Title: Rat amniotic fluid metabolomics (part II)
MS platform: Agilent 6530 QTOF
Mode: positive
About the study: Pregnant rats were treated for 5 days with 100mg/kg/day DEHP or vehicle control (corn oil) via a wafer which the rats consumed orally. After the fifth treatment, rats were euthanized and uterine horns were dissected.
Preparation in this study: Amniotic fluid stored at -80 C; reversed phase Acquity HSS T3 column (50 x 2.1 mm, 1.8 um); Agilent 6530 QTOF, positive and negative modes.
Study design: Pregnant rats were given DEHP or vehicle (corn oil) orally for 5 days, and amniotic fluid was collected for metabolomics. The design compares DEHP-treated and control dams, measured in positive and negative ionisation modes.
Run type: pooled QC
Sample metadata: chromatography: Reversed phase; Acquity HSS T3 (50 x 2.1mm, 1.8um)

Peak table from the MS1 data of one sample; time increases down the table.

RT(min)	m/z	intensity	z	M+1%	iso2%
21.30	335.237	2.2e3	-	-	-
21.30	338.254	2.2e3	-	-	-
21.32	468.309	8.5e3	1	25	-
21.32	253.632	6.9e3	2	33	-
21.32	400.343	6.0e3	-	-	-
21.32	490.292	3.5e3	1	26	-
21.33	117.957	2.1e3	-	-	-
21.35	88.953	4.2e3	-	-	-
21.35	112.987	2.6e3	-	-	-
21.36	311.194	5.0e3	-	-	-
21.36	249.183	3.0e3	-	-	-
21.36	309.231	2.9e3	-	-	-
21.36	352.225	2.2e3	-	-	-
21.36	176.612	2.0e3	-	-	-
21.37	247.227	5.6e3	1	23	-
21.37	255.231	5.4e3	-	-	-
21.38	369.246	2.5e3	-	-	-
21.38	143.089	2.3e3	-	-	-
21.39	263.199	2.8e3	-	-	-
21.40	335.243	2.9e3	-	-	-
21.40	355.245	2.7e3	-	-	-
21.40	188.918	2.5e3	-	-	-
21.41	319.225	6.4e3	-	-	-
21.41	382.440	3.1e3	1	28	-
21.41	85.963	2.8e3	-	-	-
21.41	157.575	2.6e3	-	-	-
21.41	337.107	2.5e3	-	-	-
21.41	283.233	2.4e3	-	-	-
21.41	185.994	2.1e3	-	-	-
21.42	525.285	3.6e3	1	41	-
21.43	360.362	2.8e3	-	-	-
21.43	355.248	2.6e3	-	-	-
21.44	421.234	1.1e4	-	-	-
21.44	399.252	2.7e3	-	-	-
21.45	127.985	6.0e3	-	-	-
21.45	337.111	2.4e3	-	-	-
21.45	398.363	5.6e3	1	31	-
21.46	317.207	3.1e3	-	-	-
21.46	413.268	2.0e3	-	-	-
21.47	583.256	7.6e3	1	38	12
21.47	185.992	2.5e3	-	-	-
21.48	645.291	4.4e3	1	49	-
21.48	343.225	4.1e3	1	28	-
21.48	613.266	2.9e3	1	44	-
21.48	281.231	2.2e3	-	-	-
21.49	293.209	9.9e3	-	-	-
21.49	349.236	3.0e3	1	28	-
21.49	142.032	2.6e3	-	-	-
21.50	347.218	2.1e3	-	-	-
21.51	115.958	5.3e3	-	-	-
21.51	426.357	5.1e3	-	-	-
21.51	310.240	3.4e3	-	-	-
21.52	310.238	4.1e3	-	-	-
21.52	186.598	3.4e3	-	-	-
21.52	279.225	2.4e3	-	-	-
21.53	413.196	2.9e3	-	-	-
21.54	284.238	5.2e3	-	-	-
21.55	263.198	3.2e3	-	-	-
21.55	142.984	4.4e3	-	-	-
21.55	368.352	3.5e3	-	-	-
21.56	104.107	2.8e3	-	-	-
21.57	295.609	5.0e3	2	25	-
21.57	552.262	4.4e3	1	31	-
21.57	357.258	3.5e3	-	-	-
21.57	283.135	2.8e3	2	35	-
21.57	262.619	2.4e3	-	-	-
21.58	361.239	2.2e3	-	-	-
21.58	432.194	2.1e3	-	-	-
21.59	265.632	2.7e3	-	-	-
21.59	413.267	2.5e3	1	40	-
21.60	158.012	7.2e3	-	-	-
21.60	358.367	3.0e3	-	-	-
21.60	542.321	2.8e3	1	30	-
21.60	112.988	2.4e3	-	-	-
21.60	341.219	2.1e3	-	-	-
21.60	147.952	2.0e3	-	-	-
21.61	278.639	3.5e3	1	25	-
21.61	518.324	3.3e3	1	37	-
21.61	341.213	2.3e3	-	-	-
21.61	307.242	2.1e3	-	-	-
21.61	296.225	2.0e3	-	-	-
21.62	322.270	6.5e3	-	-	-
21.62	214.918	4.1e3	-	-	-
21.62	317.208	2.3e3	-	-	-
21.62	269.217	2.1e3	-	-	-
21.63	214.216	3.2e3	-	-	-
21.64	281.213	7.1e3	-	-	-
21.64	185.110	3.0e3	-	-	-
21.64	401.283	2.5e3	-	-	-
21.65	516.306	5.6e3	1	28	-
21.65	144.982	4.3e3	-	-	-
21.65	267.148	4.3e3	-	-	-
21.65	351.250	3.3e3	-	-	-
21.65	337.109	2.1e3	1	29	-
21.66	140.961	4.6e3	-	-	-
21.67	373.235	4.7e3	-	-	-
21.68	147.956	2.8e3	-	-	-
21.70	322.270	4.8e3	-	-	-
21.70	185.991	3.0e3	-	-	-
21.70	249.180	2.1e3	-	-	-
21.70	387.153	5.0e3	-	-	-
21.70	367.162	2.3e3	-	-	-
21.70	71.050	2.3e3	-	-	-
21.71	318.264	1.1e4	-	-	-
21.71	168.031	9.3e3	-	-	-
21.71	293.227	7.2e3	-	-	-
21.71	449.299	6.3e3	-	-	-
21.71	163.089	4.7e3	2	20	-
21.71	657.386	4.3e3	1	41	-
21.71	355.368	4.1e3	-	-	-
21.71	404.187	3.8e3	-	-	-
21.71	333.280	3.6e3	-	-	-
21.71	377.194	3.5e3	-	-	-
21.71	361.149	3.1e3	-	-	-
21.71	449.807	2.7e3	-	-	-
21.71	418.169	2.6e3	-	-	-
21.71	209.065	2.2e3	-	-	-
21.72	262.172	2.9e3	-	-	-
21.72	255.130	2.0e3	-	-	-
21.73	409.746	2.8e3	1	33	-
21.74	430.385	4.4e3	-	-	-
21.75	430.390	5.1e3	-	-	-
21.75	267.150	3.7e3	-	-	-
21.75	298.135	3.2e3	-	-	-
21.75	296.217	2.3e3	-	-	-
21.75	303.230	2.1e3	-	-	-
21.76	285.139	7.3e3	-	-	-
21.76	291.146	6.0e3	-	-	-
21.76	140.583	4.9e3	-	-	-
21.76	161.100	2.7e3	-	-	-
21.76	281.244	2.5e3	-	-	-
21.76	395.275	2.2e3	-	-	-
21.76	291.227	2.2e3	-	-	-
21.76	271.157	2.0e3	-	-	-
21.76	296.132	2.0e3	-	-	-
21.77	564.307	7.7e3	1	37	11
21.77	394.329	5.3e3	-	-	-
21.77	327.157	4.1e3	-	-	-
21.77	439.312	3.2e3	-	-	-
21.77	209.606	2.8e3	-	-	-
21.77	144.064	2.5e3	-	-	-
21.78	540.307	1.1e4	1	34	-
21.78	493.314	4.4e3	-	-	-
21.78	263.199	3.4e3	-	-	-
21.78	293.216	3.2e3	-	-	-
21.78	338.253	2.6e3	-	-	-
21.78	413.266	2.4e3	-	-	-
21.78	200.601	2.1e3	-	-	-
21.78	203.060	2.0e3	-	-	-
21.80	337.243	9.1e3	-	-	-
21.80	230.119	3.8e3	-	-	-
21.80	500.284	3.3e3	-	-	-
21.80	351.243	2.9e3	-	-	-
21.80	501.286	2.3e3	1	33	-
21.80	194.118	2.3e3	-	-	-
21.80	402.242	2.2e3	-	-	-
21.80	373.235	4.5e3	1	30	-
21.80	397.247	2.7e3	-	-	-
21.80	482.325	2.2e3	-	-	-
21.80	369.245	2.0e3	-	-	-
21.81	537.340	5.1e3	-	-	-
21.81	441.225	4.5e3	1	30	-
21.81	413.271	2.6e3	-	-	-
21.81	434.264	2.2e3	-	-	-
21.82	311.218	4.9e3	-	-	-
21.82	448.282	2.6e3	1	46	-
21.82	275.131	2.6e3	-	-	-
21.83	513.301	4.9e3	2	55	-
21.83	428.375	3.3e3	-	-	-
21.84	294.239	5.0e3	-	-	-
21.84	425.218	4.9e3	1	31	-
21.84	341.229	3.9e3	-	-	-
21.84	274.627	3.5e3	-	-	-
21.84	295.617	2.5e3	-	-	-
21.84	574.266	2.5e3	-	-	-
21.84	388.393	2.4e3	-	-	-
21.84	274.127	2.3e3	-	-	-
21.84	113.967	2.3e3	-	-	-
21.84	579.278	2.2e3	-	-	-
21.84	276.129	2.2e3	-	-	-
21.84	532.280	2.0e3	-	-	-
21.85	581.366	5.3e3	-	-	-
21.85	293.215	4.4e3	-	-	-
21.85	584.292	2.9e3	-	-	-
21.85	351.249	2.7e3	-	-	-
21.85	319.225	8.9e3	1	25	-
21.85	307.244	4.0e3	-	-	-
21.85	185.108	3.1e3	-	-	-
21.85	399.268	2.5e3	-	-	-
21.86	452.277	7.1e3	-	-	-
21.86	245.617	4.3e3	-	-	-
21.86	97.970	3.0e3	-	-	-
21.86	142.031	2.7e3	-	-	-
21.86	395.248	2.6e3	-	-	-
21.87	140.961	5.2e3	-	-	-
21.87	625.391	4.9e3	-	-	-
21.87	497.348	2.2e3	-	-	-
21.87	92.474	2.0e3	-	-	-
21.88	302.224	3.3e3	-	-	-
21.88	303.226	2.4e3	-	-	-
21.89	323.255	8.0e3	-	-	-
21.89	453.295	3.6e3	1	31	-
21.89	313.162	2.7e3	-	-	-
21.90	431.313	4.5e3	1	38	-
21.90	669.418	3.1e3	1	41	-
21.90	443.299	7.2e3	-	-	-
21.90	308.616	7.0e3	2	30	-
21.90	275.626	7.0e3	-	-	-
21.90	267.643	7.0e3	-	-	-
21.90	578.278	6.8e3	-	-	-
21.90	277.213	4.8e3	-	-	-
21.90	515.278	4.5e3	-	-	-
21.90	392.313	4.3e3	-	-	-
21.90	518.318	4.3e3	-	-	-
21.90	276.625	3.4e3	-	-	-
21.90	188.918	2.8e3	-	-	-
21.90	268.637	2.7e3	-	-	-
21.90	413.266	2.6e3	-	-	-
21.90	147.953	2.3e3	-	-	-
21.91	584.295	2.9e3	-	-	-
21.91	713.445	2.6e3	-	-	-
21.91	151.036	2.4e3	-	-	-
21.91	367.235	2.0e3	-	-	-
21.92	283.230	1.0e4	-	-	-
21.92	324.258	2.4e3	-	-	-
21.93	176.953	2.2e3	-	-	-
21.94	353.265	5.1e3	1	27	-
21.94	185.108	3.4e3	-	-	-
21.94	367.229	2.5e3	-	-	-
21.94	553.318	2.1e3	-	-	-
21.95	487.324	9.5e3	1	28	-
21.95	288.634	4.9e3	-	-	-
21.95	604.295	4.6e3	1	35	-
21.95	321.624	4.4e3	2	35	-
21.95	455.312	4.1e3	-	-	-
21.95	147.956	2.8e3	-	-	-
21.95	289.633	2.7e3	-	-	-
21.95	279.226	2.3e3	-	-	-
21.95	168.016	2.7e3	-	-	-
21.95	295.221	2.6e3	-	-	-
21.95	600.278	2.1e3	-	-	-
21.96	551.315	4.5e3	-	-	-
21.96	240.102	2.4e3	-	-	-
21.97	300.634	1.1e4	2	37	-
21.97	628.292	8.0e3	1	40	-
21.97	333.624	7.5e3	2	34	-
21.97	563.312	7.3e3	2	62	-
21.97	104.107	7.3e3	-	-	-
21.97	394.332	7.2e3	-	-	-
21.97	478.293	6.7e3	1	31	-
21.97	301.632	5.6e3	2	39	-
21.97	634.309	4.7e3	1	47	-
21.97	624.281	4.1e3	1	45	46
21.97	607.323	3.0e3	-	-	-
21.97	320.623	2.6e3	-	-	-
21.97	547.345	2.3e3	-	-	-
21.98	327.248	4.9e3	-	-	-
21.98	258.624	4.5e3	-	-	-
21.98	307.249	4.0e3	-	-	-
21.98	299.632	3.8e3	-	-	-
21.98	293.646	3.4e3	-	-	-
21.99	343.191	7.5e3	-	-	-
21.99	447.264	6.7e3	1	35	-
22.00	363.310	1.1e4	1	24	-
22.00	524.276	8.5e3	1	34	-
22.00	201.132	7.2e3	2	25	-
22.00	195.123	6.7e3	-	-	-
22.00	531.349	5.6e3	-	-	-
22.00	380.336	5.0e3	-	-	-
22.00	497.201	2.9e3	-	-	-
22.00	353.259	2.9e3	-	-	-
22.00	548.275	7.5e3	1	43	-
22.00	382.273	2.6e3	-	-	-
22.01	331.228	3.2e3	-	-	-
22.01	351.255	2.4e3	-	-	-
22.02	306.249	4.0e3	-	-	-
22.02	185.112	3.2e3	-	-	-
22.02	575.378	2.3e3	-	-	-
22.02	142.032	2.3e3	-	-	-
22.02	255.229	2.0e3	-	-	-
22.03	239.150	9.6e3	1	17	-
22.03	309.217	8.1e3	-	-	-
22.03	492.291	6.5e3	1	29	-
22.03	156.987	3.0e3	-	-	-
22.03	481.265	2.9e3	-	-	-
22.03	413.272	2.8e3	-	-	-
22.03	291.225	2.4e3	-	-	-
22.04	189.620	8.0e3	2	22	-
22.04	169.106	5.9e3	2	25	-
22.04	396.208	2.6e3	-	-	-
22.04	211.933	2.5e3	-	-	-
22.04	378.233	2.4e3	-	-	-
22.04	139.053	2.1e3	-	-	-
22.05	299.257	5.4e3	-	-	-
22.05	335.252	5.2e3	-	-	-
22.05	206.632	4.7e3	2	38	-
22.05	295.219	3.3e3	-	-	-
22.05	463.265	2.4e3	-	-	-
22.05	86.960	2.3e3	-	-	-
22.05	250.214	2.2e3	-	-	-
22.05	283.175	7.0e3	-	-	-
22.05	415.302	4.0e3	-	-	-
22.05	293.209	3.0e3	-	-	-
22.05	147.952	2.8e3	-	-	-
22.05	186.118	2.2e3	-	-	-
22.06	459.329	4.8e3	-	-	-
22.06	375.250	4.4e3	-	-	-
22.06	489.318	4.0e3	1	37	-
22.06	428.773	3.3e3	-	-	-
22.07	289.181	1.0e4	-	-	-
22.07	333.624	6.5e3	2	44	-
22.07	321.623	5.1e3	-	-	-
22.07	281.646	4.9e3	-	-	-
22.07	320.623	3.3e3	-	-	-
22.07	626.279	3.3e3	-	-	-
22.07	372.526	2.4e3	-	-	-
22.08	810.977	1.1e4	2	92	-
22.08	289.631	6.9e3	2	50	-
22.08	380.528	6.6e3	3	67	-
22.08	562.802	6.5e3	-	-	-
22.08	559.296	6.0e3	2	45	-
22.08	287.634	5.4e3	-	-	-
22.08	634.308	4.6e3	1	54	-
22.08	289.679	4.4e3	-	-	-
22.08	429.779	4.3e3	-	-	-
22.08	440.771	3.5e3	2	61	-
22.08	601.275	3.4e3	-	-	-
22.08	516.824	3.3e3	-	-	-
22.08	287.136	3.1e3	-	-	-
22.08	618.265	3.0e3	1	61	56
22.08	553.636	3.0e3	-	-	-
22.08	602.270	2.9e3	1	58	-
22.08	594.279	2.8e3	-	-	-
22.08	558.797	2.6e3	-	-	-
22.08	581.790	2.2e3	-	-	-
22.09	574.302	1.1e4	2	60	-
22.09	299.634	9.5e3	-	-	-
22.09	582.293	9.0e3	1	57	63
22.09	293.644	8.8e3	-	-	-
22.09	846.977	7.6e3	2	90	-
22.09	388.526	7.3e3	3	62	-
22.09	571.302	5.9e3	-	-	-
22.09	647.439	5.4e3	-	-	-
22.09	299.134	5.1e3	-	-	-
22.09	312.634	4.6e3	-	-	-
22.09	570.792	3.7e3	-	-	-
22.09	569.969	3.6e3	-	-	-
22.09	593.298	3.5e3	-	-	-
22.09	831.962	3.5e3	2	90	-
22.09	844.465	3.2e3	-	-	-
22.09	587.303	3.1e3	-	-	-
22.09	571.794	3.0e3	-	-	-
22.09	856.969	2.9e3	-	-	-
22.09	586.300	2.8e3	-	-	-
22.09	287.133	2.8e3	-	-	-
22.09	868.963	2.3e3	2	99	-
22.09	851.952	2.3e3	1	78	-
22.09	798.976	2.0e3	2	97	-
22.09	396.528	2.0e3	-	-	-
22.10	547.359	9.3e3	-	-	-
22.10	441.779	9.1e3	2	49	-
22.10	826.464	8.8e3	2	56	-
22.10	556.442	7.9e3	1	35	-
22.10	802.456	6.5e3	2	51	-
22.10	838.480	4.7e3	-	-	-
22.10	652.292	2.8e3	-	-	-
22.10	639.260	2.6e3	-	-	-
22.10	500.274	6.4e3	1	30	-
22.10	550.293	5.6e3	2	38	-
22.10	804.930	5.0e3	2	91	-
22.10	623.375	4.4e3	-	-	-
22.10	792.931	4.2e3	2	93	-
22.10	555.953	3.6e3	-	-	-
22.10	556.294	3.5e3	2	51	-
22.10	813.442	2.1e3	-	-	-
22.11	533.267	1.0e4	2	66	-
22.11	504.303	7.8e3	-	-	-
22.11	258.625	7.8e3	-	-	-
22.11	540.268	7.1e3	-	-	-
22.11	62.061	7.1e3	-	-	-
22.11	479.189	5.4e3	-	-	-
22.11	269.246	4.9e3	-	-	-
22.11	235.205	4.5e3	-	-	-
22.11	497.197	3.5e3	-	-	-
22.11	600.467	3.2e3	1	43	-
22.11	789.955	3.0e3	2	83	-
22.11	816.933	3.0e3	-	-	-
22.11	535.308	2.9e3	-	-	-
22.11	583.436	2.8e3	1	53	-
22.11	432.760	2.3e3	-	-	-
22.12	649.449	9.0e3	1	38	-
22.12	419.277	6.3e3	1	31	-
22.12	399.357	5.4e3	-	-	-
22.12	420.756	3.2e3	-	-	-
22.12	536.304	2.0e3	-	-	-
22.12	667.390	2.0e3	-	-	-
22.13	283.263	9.8e3	-	-	-
22.13	421.335	5.4e3	-	-	-
22.13	576.283	5.3e3	-	-	-
22.13	276.634	5.2e3	-	-	-
